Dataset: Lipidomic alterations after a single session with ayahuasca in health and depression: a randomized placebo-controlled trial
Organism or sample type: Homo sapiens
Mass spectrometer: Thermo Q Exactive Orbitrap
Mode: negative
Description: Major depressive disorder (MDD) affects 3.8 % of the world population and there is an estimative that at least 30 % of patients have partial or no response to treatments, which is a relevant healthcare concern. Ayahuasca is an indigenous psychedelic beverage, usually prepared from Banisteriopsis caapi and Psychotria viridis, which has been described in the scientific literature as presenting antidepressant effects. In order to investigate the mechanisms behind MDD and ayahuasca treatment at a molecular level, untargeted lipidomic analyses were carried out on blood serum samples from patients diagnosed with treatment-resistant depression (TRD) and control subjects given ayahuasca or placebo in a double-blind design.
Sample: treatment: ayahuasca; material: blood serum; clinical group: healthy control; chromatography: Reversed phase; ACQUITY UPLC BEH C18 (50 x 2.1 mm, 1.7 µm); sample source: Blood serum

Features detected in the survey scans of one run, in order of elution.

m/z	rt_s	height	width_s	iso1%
355.176	674	2.2e5	6	-
377.967	674	2.2e5	11	-
842.592	675	3.7e5	14	-
362.982	675	3.6e5	105	-
135.045	675	2.9e5	19	-
325.238	675	2.8e5	6	-
489.271	675	2.7e5	12	-
898.612	675	2.6e5	8	-
425.328	675	2.4e5	4	-
465.987	675	2.3e5	14	-
276.943	675	2.3e5	6	-
850.633	676	4.0e5	18	-
897.639	676	3.1e5	11	-
188.035	676	2.2e5	12	-
358.962	677	2.8e5	9	-
367.286	677	2.3e5	7	-
253.108	677	2.3e5	10	-
717.589	677	4.3e5	13	-
627.018	677	2.3e5	9	-
661.549	677	1.9e5	7	-
287.045	678	2.8e5	24	-
1111.568	678	2.5e5	12	103
311.259	678	2.5e5	10	-
748.584	678	2.2e5	5	-
399.239	678	2.0e5	4	-
871.592	679	3.9e5	11	-
873.587	679	3.2e5	7	-
804.517	679	2.9e5	7	-
269.176	679	2.3e5	8	-
782.592	679	4.1e5	13	-
419.240	679	3.5e5	6	-
802.810	679	3.0e5	6	-
801.552	679	2.8e5	7	-
419.265	679	2.6e5	14	-
102.850	679	1.7e5	6	-
977.922	680	2.5e5	13	-
379.198	680	2.5e5	5	-
470.279	681	4.1e5	32	-
491.249	681	2.6e5	9	-
237.993	681	2.3e5	9	-
931.607	682	4.0e5	14	-
338.240	682	3.1e5	99	-
300.081	682	2.5e5	5	-
928.639	682	3.7e5	6	-
383.144	682	2.8e5	9	-
202.997	682	2.6e5	15	-
253.143	682	2.4e5	7	-
311.223	682	2.0e5	7	-
409.333	682	2.0e5	5	-
141.061	682	1.8e5	7	-
843.854	683	3.8e5	9	-
859.618	683	3.3e5	11	-
519.149	683	2.8e5	6	-
457.281	683	2.5e5	4	-
341.223	683	1.9e5	17	-
150.002	684	3.0e5	17	-
238.990	684	2.2e5	4	-
229.181	684	2.0e5	4	-
281.174	684	2.0e5	14	-
182.989	684	1.8e5	9	-
369.128	684	2.6e5	24	-
848.654	684	2.3e5	7	-
144.111	684	2.2e5	27	-
471.260	684	1.8e5	14	-
199.053	685	2.1e5	5	-
661.687	686	4.5e5	8	-
217.013	686	4.0e5	13	-
521.530	686	3.7e5	12	-
143.035	686	2.5e5	6	-
209.067	686	2.4e5	17	-
377.967	686	2.4e5	4	-
494.341	686	2.0e5	5	-
140.972	687	2.0e5	8	-
700.618	687	3.2e5	12	-
487.291	687	2.6e5	36	-
359.244	687	2.0e5	6	-
203.983	687	2.0e5	8	-
341.137	687	1.8e5	6	-
676.706	688	3.8e5	9	-
445.208	688	2.1e5	6	-
475.291	688	1.9e5	4	-
535.546	689	3.3e5	11	-
847.652	689	2.9e5	24	-
885.901	689	2.7e5	9	-
485.309	689	2.6e5	41	-
261.135	689	2.4e5	7	-
549.525	689	2.0e5	17	-
703.734	690	3.7e5	8	60
447.271	690	2.6e5	20	-
283.228	690	2.0e5	6	-
410.163	690	2.0e5	9	-
126.905	690	1.7e5	9	-
385.260	690	1.6e5	8	-
208.016	690	2.2e5	14	-
477.271	690	2.1e5	7	-
139.076	690	2.1e5	11	-
313.275	690	1.8e5	7	-
427.234	690	1.7e5	4	-
340.294	691	2.6e5	14	-
317.124	691	2.3e5	7	-
217.014	692	3.6e5	25	-
448.997	692	1.7e5	7	-
668.602	692	1.7e5	8	-
717.749	692	4.3e5	9	-
244.997	692	2.1e5	10	-
227.054	693	2.3e5	12	-
194.989	693	2.0e5	8	-
394.271	693	2.0e5	4	-
257.240	693	1.9e5	10	-
519.149	693	1.8e5	4	-
117.056	693	1.6e5	9	-
477.326	693	1.5e5	5	-
141.022	694	3.0e5	10	-
108.997	694	2.6e5	9	-
483.174	694	2.2e5	4	-
382.341	694	2.0e5	5	-
203.030	694	1.9e5	5	-
253.107	694	1.7e5	6	-
267.233	694	1.7e5	4	-
531.283	695	3.2e5	35	-
718.752	695	2.4e5	5	-
848.653	695	1.7e5	4	-
396.146	695	2.2e5	8	-
411.179	695	2.2e5	9	-
369.265	695	2.0e5	8	-
540.347	695	2.0e5	11	-
533.296	695	1.9e5	5	-
291.145	695	1.7e5	13	-
355.011	695	1.6e5	5	-
140.973	695	1.3e5	6	-
391.234	696	2.1e5	6	-
441.018	696	2.1e5	9	-
213.077	696	2.1e5	16	-
621.001	697	2.7e5	18	-
341.160	697	2.1e5	12	-
489.271	697	3.4e5	79	-
306.027	697	2.6e5	32	-
206.155	697	2.0e5	3	-
389.290	697	1.8e5	8	-
745.780	698	3.1e5	6	-
759.796	698	3.0e5	8	-
359.244	698	2.7e5	63	-
182.989	698	2.2e5	5	-
153.023	698	2.0e5	4	-
379.198	699	3.1e5	45	-
357.156	699	2.9e5	36	-
383.144	699	2.6e5	17	-
418.215	699	2.5e5	25	-
465.987	699	2.3e5	8	-
131.071	699	2.1e5	17	-
577.593	699	2.0e5	17	-
178.978	699	2.0e5	9	-
351.252	699	1.9e5	9	-
141.023	700	3.0e5	11	-
487.254	700	2.8e5	14	-
143.035	700	2.8e5	10	-
491.249	700	2.1e5	12	-
331.213	700	2.0e5	6	-
315.254	700	2.5e5	7	-
549.525	700	2.5e5	68	-
475.174	700	2.4e5	27	-
172.106	700	1.7e5	7	-
387.166	701	2.7e5	19	-
193.962	701	2.0e5	4	-
389.218	702	4.1e5	83	-
457.245	702	3.5e5	62	-
139.076	702	3.2e5	88	-
409.332	702	2.5e5	15	-
501.270	702	2.1e5	7	-
287.045	702	2.0e5	6	-
537.489	702	1.9e5	8	-
605.624	702	1.8e5	4	-
335.171	702	1.4e5	5	-
433.208	703	4.2e5	68	-
429.249	703	3.6e5	75	-
561.327	703	3.0e5	84	-
461.276	703	2.9e5	27	-
299.223	703	2.9e5	101	-
801.842	703	2.7e5	4	-
355.285	703	2.7e5	11	-
343.140	703	2.3e5	12	-
145.087	703	1.8e5	7	-
478.229	703	1.8e5	10	-
591.318	704	3.4e5	8	-
200.174	704	3.4e5	76	-
670.574	704	3.1e5	8	-
173.004	704	2.8e5	25	-
317.124	704	2.7e5	27	-
464.015	704	2.4e5	26	-
790.539	704	2.3e5	14	-
224.023	704	2.0e5	5	-
221.155	704	2.0e5	5	-
371.280	704	1.9e5	8	-
275.114	704	1.9e5	8	-
507.478	705	3.6e5	107	-
353.306	705	2.6e5	32	-
257.176	705	2.5e5	44	-
387.275	705	2.2e5	19	-
397.224	705	2.1e5	11	-
427.306	705	1.8e5	9	-
371.207	705	4.2e5	93	-
383.280	705	3.4e5	102	-
245.139	705	3.1e5	94	-
353.270	705	1.9e5	8	-
321.111	705	1.9e5	7	-
433.280	705	1.8e5	7	-
369.191	706	2.5e5	17	-
187.061	706	2.3e5	9	-
173.082	707	3.8e5	91	-
319.176	707	3.2e5	90	-
377.182	707	2.6e5	13	-
419.240	707	2.1e5	6	-
424.388	707	1.8e5	5	-
285.135	707	4.5e5	77	-
419.228	707	4.2e5	56	-
399.239	707	3.4e5	86	-
253.143	707	2.9e5	24	-
313.175	707	2.7e5	21	-
243.087	707	2.5e5	19	-
100.934	707	2.5e5	17	-
621.001	707	2.4e5	32	-
501.307	707	2.4e5	24	-
320.110	707	2.2e5	12	-
337.142	707	2.2e5	17	-
536.272	707	1.9e5	7	-
299.113	707	1.8e5	6	-
269.103	707	1.8e5	4	-
419.265	708	3.5e5	49	-
383.317	708	2.8e5	8	-
509.352	708	2.7e5	32	-
515.284	708	2.3e5	6	-
469.158	708	2.0e5	11	-
443.301	708	2.0e5	11	-
325.142	708	2.0e5	10	-
111.045	708	2.0e5	11	-
323.221	709	3.5e5	72	-
627.018	709	1.9e5	8	-
341.233	710	4.4e5	75	-
371.171	710	4.3e5	91	-
447.224	710	3.3e5	81	-
459.224	710	2.4e5	22	-
397.162	710	2.1e5	5	-
375.179	710	1.9e5	7	-
375.239	710	3.5e5	89	-
203.093	710	2.1e5	16	-
245.176	710	2.0e5	8	-
461.239	711	4.2e5	81	-
417.250	711	3.8e5	87	-
401.254	711	3.5e5	67	-
467.374	711	2.7e5	27	-
273.098	711	2.5e5	32	-
281.175	711	2.2e5	13	-
380.158	711	2.0e5	13	-
309.174	712	3.8e5	99	-
269.176	712	3.3e5	97	-
445.208	712	2.8e5	40	-
385.260	712	2.6e5	59	-
489.191	712	2.4e5	24	-
343.249	712	2.3e5	9	-
341.206	712	2.2e5	10	-
231.087	712	2.1e5	32	-
329.197	712	2.1e5	37	-
169.051	712	2.0e5	12	-
183.103	713	3.3e5	97	-
347.208	713	2.5e5	82	-
383.317	713	2.5e5	5	-
173.004	713	2.5e5	20	-
501.271	713	2.3e5	32	-
343.140	713	2.2e5	6	-
150.002	713	1.8e5	14	-
187.134	713	3.4e5	108	-
297.135	713	3.1e5	46	-
214.153	713	2.8e5	64	-
211.098	713	2.8e5	17	-
361.223	714	4.0e5	81	-
415.197	714	3.8e5	71	-
417.323	714	3.8e5	112	-
405.213	714	3.4e5	79	-
199.134	714	3.4e5	107	-
373.223	714	3.2e5	99	-
171.066	714	3.2e5	124	-
425.327	714	3.1e5	82	-
369.191	714	2.6e5	14	-
131.071	714	2.2e5	12	-
345.228	715	4.3e5	71	-
503.286	715	3.5e5	81	-
325.201	715	3.0e5	95	-
391.197	715	3.0e5	66	-
369.128	715	3.0e5	13	-
515.322	715	2.9e5	6	-
267.124	715	2.9e5	52	-
423.421	715	2.6e5	17	-
415.270	715	2.5e5	12	-
487.255	715	2.5e5	9	-
298.283	715	2.3e5	6	-
431.192	715	2.3e5	6	-
294.179	715	4.1e5	84	-
311.259	715	3.3e5	20	-
418.215	715	3.0e5	27	-
243.196	715	2.9e5	31	-
327.218	715	2.6e5	89	-
475.291	715	2.6e5	39	-
311.150	715	2.4e5	40	-
422.205	715	2.3e5	8	-
670.574	715	2.0e5	5	-
289.129	716	4.4e5	107	-
305.161	716	4.4e5	79	-
469.029	716	3.3e5	18	-
457.281	716	3.2e5	55	-
387.166	716	2.9e5	66	-
377.218	716	2.8e5	65	-
187.061	716	2.7e5	11	-
197.082	716	2.5e5	15	-
425.364	716	2.1e5	3	-
477.233	716	2.0e5	7	-
377.182	716	2.0e5	10	-
451.380	716	2.0e5	6	-
684.598	717	4.5e5	60	-
381.374	717	4.2e5	77	-
327.191	717	3.7e5	79	-
125.995	717	3.2e5	92	-
341.306	717	3.0e5	12	-
137.061	717	2.9e5	44	-
319.140	717	2.9e5	38	-
149.061	717	2.6e5	11	-
383.143	717	2.6e5	6	-
349.142	717	2.6e5	34	-
381.168	717	2.5e5	27	-
424.388	717	2.5e5	9	-
355.212	717	2.1e5	13	-
353.216	717	1.8e5	6	-
253.143	718	2.8e5	6	-
351.252	718	2.7e5	14	-
668.602	718	2.5e5	17	-
533.296	718	2.4e5	6	-
241.071	718	2.3e5	7	-
459.296	718	2.3e5	9	-
537.488	718	2.2e5	5	-
457.999	718	2.1e5	6	-
487.291	718	3.0e5	47	-
447.271	718	2.7e5	18	-
471.260	718	2.7e5	25	-
315.254	718	2.6e5	19	-
264.161	718	1.9e5	18	-
473.239	719	3.8e5	78	-
257.212	719	3.8e5	88	-
429.213	719	3.8e5	68	-
270.252	719	3.6e5	89	-
451.211	719	2.9e5	36	-
358.962	719	2.3e5	19	-
495.442	719	2.3e5	24	-
419.240	719	2.2e5	7	-
455.266	719	1.7e5	6	-
303.145	720	4.0e5	73	-
172.142	720	3.8e5	110	-
287.187	720	3.5e5	105	-
517.301	720	3.1e5	69	-
125.043	720	2.7e5	33	-
369.264	720	2.4e5	10	-
197.118	720	2.2e5	11	-
277.129	720	1.9e5	6	-
229.038	720	1.8e5	7	-
301.202	720	3.6e5	47	-
467.206	720	2.7e5	27	-
340.294	720	2.6e5	74	-
475.255	721	4.4e5	85	-
363.203	721	4.4e5	99	-
341.160	721	2.8e5	37	-
491.249	721	2.5e5	17	-
461.312	721	2.4e5	17	-
100.934	721	2.2e5	9	-
380.157	721	2.2e5	12	-
151.076	721	2.0e5	9	-
203.030	721	1.8e5	7	-
345.192	722	3.9e5	62	-
459.327	722	3.2e5	114	-
305.176	722	3.1e5	115	-
257.239	722	3.1e5	66	-
477.270	722	3.1e5	40	-
385.223	722	2.9e5	73	-
366.994	722	1.9e5	5	-
343.176	723	4.5e5	86	-
643.555	723	4.3e5	43	-
473.279	723	3.9e5	87	-
367.285	723	3.6e5	83	-
450.198	723	3.6e5	14	-
453.395	723	3.5e5	71	-
536.271	723	2.8e5	9	-
492.245	723	2.7e5	7	-
382.341	723	2.6e5	53	-
409.332	723	2.5e5	30	-
431.265	723	2.5e5	16	-
197.963	723	2.5e5	24	-
668.602	723	2.3e5	5	-
206.155	723	2.1e5	16	-
337.106	723	2.0e5	9	-
315.181	723	4.3e5	70	-
351.158	723	2.3e5	5	-
261.171	723	2.0e5	13	-
385.187	724	4.1e5	65	-
